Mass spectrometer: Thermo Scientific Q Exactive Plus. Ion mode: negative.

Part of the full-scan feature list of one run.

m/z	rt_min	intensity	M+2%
258.1461	3.45	1.5e5	-
207.0876	3.51	5.4e5	-
207.9314	3.51	2.3e5	-
214.8802	3.51	1.3e5	-
235.9263	3.53	2.3e5	-
241.8992	3.53	1.2e5	-
179.0386	3.56	3.1e5	4
379.1724	3.61	9.4e4	-
201.1247	3.63	5.6e5	-
297.0842	3.65	1.4e5	-
147.0664	3.65	1.3e5	-
231.1351	3.69	6.4e5	-
231.0875	3.71	2.3e5	-
441.1880	3.72	1.5e5	-
279.1352	3.74	9.2e4	-
89.0245	3.74	8.6e5	-
581.2314	3.75	3.1e5	-
227.1404	3.77	7.2e5	-
245.0969	3.77	9.4e4	-
570.1358	3.79	2.2e5	7
158.0824	3.81	1.6e5	-
389.0729	3.81	1.1e5	-
245.1144	3.81	7.2e5	-
478.2044	3.81	6.3e5	-
227.1040	3.81	1.9e5	-
219.0512	3.81	1.8e5	-
503.1933	3.81	8.8e4	-
363.1776	3.84	2.8e5	-
202.1087	3.85	1.2e5	-
413.0993	3.88	1.8e5	-
160.0405	3.89	3.7e5	-
162.0562	3.89	1.7e5	-
274.0336	3.89	1.1e5	-
89.0245	3.90	8.4e5	-
259.1301	3.90	7.9e5	-
153.0195	3.90	9.4e4	-
165.0306	3.92	4.4e5	-
554.1406	3.94	4.8e5	5
165.0306	3.95	6.3e5	-
149.0278	3.99	6.0e5	-
450.2095	4.01	4.3e5	3
216.0879	4.01	2.0e5	-
269.1146	4.01	1.1e5	-
184.0617	4.02	4.7e5	-
187.0614	4.02	1.1e5	-
357.0764	4.04	3.3e5	-
361.1620	4.04	8.8e4	-
123.0452	4.06	2.1e5	-
231.1352	4.06	2.0e5	-
252.1356	4.07	1.0e5	-
253.1197	4.08	5.6e5	-
275.1252	4.08	1.3e5	-
149.0278	4.08	6.5e5	-
366.1057	4.08	1.0e5	-
203.0564	4.09	1.6e5	-
321.1094	4.09	1.2e5	-
421.1831	4.12	1.2e5	-
337.1409	4.14	2.8e5	-
299.1362	4.15	1.8e5	-
209.0933	4.15	1.0e5	-
176.0388	4.16	1.3e5	-
349.1619	4.18	1.0e5	-
145.0508	4.19	5.2e5	-
297.1094	4.21	1.1e5	-
460.2302	4.22	9.7e5	4
176.0389	4.24	4.4e5	4
519.2675	4.24	1.1e5	-
281.0894	4.26	1.1e5	7
230.9971	4.28	2.7e5	4
161.0821	4.29	4.9e5	-
259.1301	4.30	2.7e5	7
329.1832	4.30	1.1e5	-
535.2261	4.30	9.1e4	-
425.2044	4.32	1.5e5	-
251.1040	4.32	1.3e5	-
302.1723	4.33	1.2e5	-
269.0670	4.34	1.4e5	-
303.1200	4.34	1.3e5	-
300.0549	4.34	1.0e5	-
569.2467	4.35	2.0e5	-
656.2310	4.35	1.1e5	-
289.1408	4.35	1.1e5	-
306.1309	4.35	4.4e5	-
243.1352	4.37	7.5e5	-
211.0726	4.37	2.8e5	-
207.0335	4.37	1.5e5	-
211.0616	4.37	9.5e4	-
452.1710	4.38	3.6e5	-
278.1148	4.38	1.0e5	-
143.0714	4.39	5.0e5	-
162.0854	4.40	1.3e5	-
254.0672	4.41	3.9e5	-
551.2463	4.41	1.1e5	-
253.1196	4.41	1.1e5	-
227.0564	4.42	1.2e5	-
557.1737	4.42	9.2e4	-
317.1354	4.43	1.6e5	-
510.1765	4.43	1.0e5	-
123.0452	4.44	6.6e5	-
187.0614	4.44	9.8e4	-
